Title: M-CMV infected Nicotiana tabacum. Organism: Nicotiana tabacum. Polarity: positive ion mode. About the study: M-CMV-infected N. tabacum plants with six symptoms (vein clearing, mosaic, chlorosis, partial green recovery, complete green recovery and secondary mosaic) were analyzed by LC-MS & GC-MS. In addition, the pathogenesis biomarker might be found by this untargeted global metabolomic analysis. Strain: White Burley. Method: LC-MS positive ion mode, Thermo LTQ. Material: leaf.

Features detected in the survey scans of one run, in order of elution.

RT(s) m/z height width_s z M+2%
199 463.6 1.7e4 2 - -
200 194.1 3.1e4 21 - -
200 90.1 4.0e4 22 - -
200 295.9 3.7e4 8 - -
200 337.2 1.9e4 2 - -
200 222.2 1.7e4 5 - -
200 406.3 1.5e4 3 - -
200 302.2 4.3e4 4 - -
200 364.4 2.3e4 2 - -
200 332.3 2.1e4 2 - -
200 80.2 1.7e4 8 - -
200 555.2 1.3e4 2 - -
201 704.2 5.3e4 3 1 -
201 710.5 1.8e4 2 - -
201 307.2 1.8e4 3 - -
201 342.0 1.5e4 2 - -
201 704.0 3.9e4 3 1 -
201 315.2 2.6e4 3 - -
202 294.2 2.0e4 4 - -
202 119.0 2.4e4 21 - -
202 296.8 1.4e4 5 - -
203 564.5 4.8e4 2 1 17
203 295.3 3.6e4 5 - -
203 268.2 2.4e4 3 - -
203 129.0 2.1e4 20 - -
203 343.3 2.5e4 2 - -
203 262.1 2.2e4 2 - -
203 229.1 2.0e4 3 - -
203 267.4 1.6e4 2 - -
203 431.4 1.3e4 4 - -
204 256.2 2.2e4 10 - -
204 429.3 2.2e4 4 1 -
204 255.3 1.7e4 3 - -
204 435.4 1.5e4 2 - -
204 310.2 1.3e4 8 - -
204 345.4 1.3e4 2 - -
204 105.1 3.7e4 5 - -
204 252.1 3.5e4 2 - -
204 233.3 2.5e4 4 - -
204 257.2 2.4e4 3 - -
204 370.2 1.3e4 2 - -
204 329.3 1.3e4 3 - -
205 246.1 2.6e4 3 - -
205 857.2 2.6e4 2 - -
205 538.1 1.8e4 3 - -
205 458.3 1.8e4 4 - -
205 536.2 1.8e4 5 - -
205 518.9 1.6e4 2 - -
205 426.3 1.3e4 6 - -
205 133.0 2.0e4 55 - -
205 718.1 2.0e4 3 1 -
206 344.3 2.0e4 3 - -
206 298.1 6.7e4 2 1 -
206 272.2 5.9e4 3 1 -
206 303.4 5.9e4 2 - -
207 173.0 6.9e4 2 - -
207 389.3 2.8e4 2 - -
207 258.1 2.7e4 6 - -
207 283.2 1.4e4 4 - -
207 224.0 3.1e4 2 - -
207 295.1 2.6e4 15 - -
207 300.5 2.1e4 3 - -
207 313.8 1.5e4 2 - -
207 325.3 1.3e4 3 - -
208 175.1 4.2e4 2 - -
208 242.2 1.5e4 3 - -
208 359.2 1.5e4 2 - -
208 608.3 2.7e4 3 1 -
208 275.2 1.3e4 2 - -
209 377.3 2.2e4 2 - -
209 146.1 2.1e4 17 - -
209 379.3 1.9e4 2 - -
209 361.4 1.7e4 2 - -
209 384.3 1.6e4 2 - -
209 378.2 4.2e4 2 - -
209 383.4 2.5e4 2 - -
209 407.4 2.2e4 3 - -
210 286.4 2.3e4 8 - -
210 295.7 4.3e4 8 - -
210 538.1 4.1e4 2 1 21
210 208.1 2.0e4 9 - -
210 293.2 1.7e4 3 - -
211 86.3 2.7e4 14 - -
211 292.3 2.6e4 2 - -
211 347.1 2.1e4 6 - -
211 128.1 1.3e4 7 - -
211 232.0 2.8e4 7 - -
211 331.3 2.3e4 5 - -
211 442.3 1.3e4 3 - -
211 326.1 6.5e4 2 1 16
211 287.0 3.3e4 20 - -
211 158.1 2.0e4 8 - -
211 284.5 1.3e4 5 - -
212 305.2 5.6e4 3 - -
212 213.1 2.5e4 7 - -
212 306.2 2.0e4 4 - -
212 104.0 2.6e4 48 - -
212 350.2 1.7e4 3 - -
212 322.1 1.3e4 3 - -
212 82.3 1.3e4 3 - -
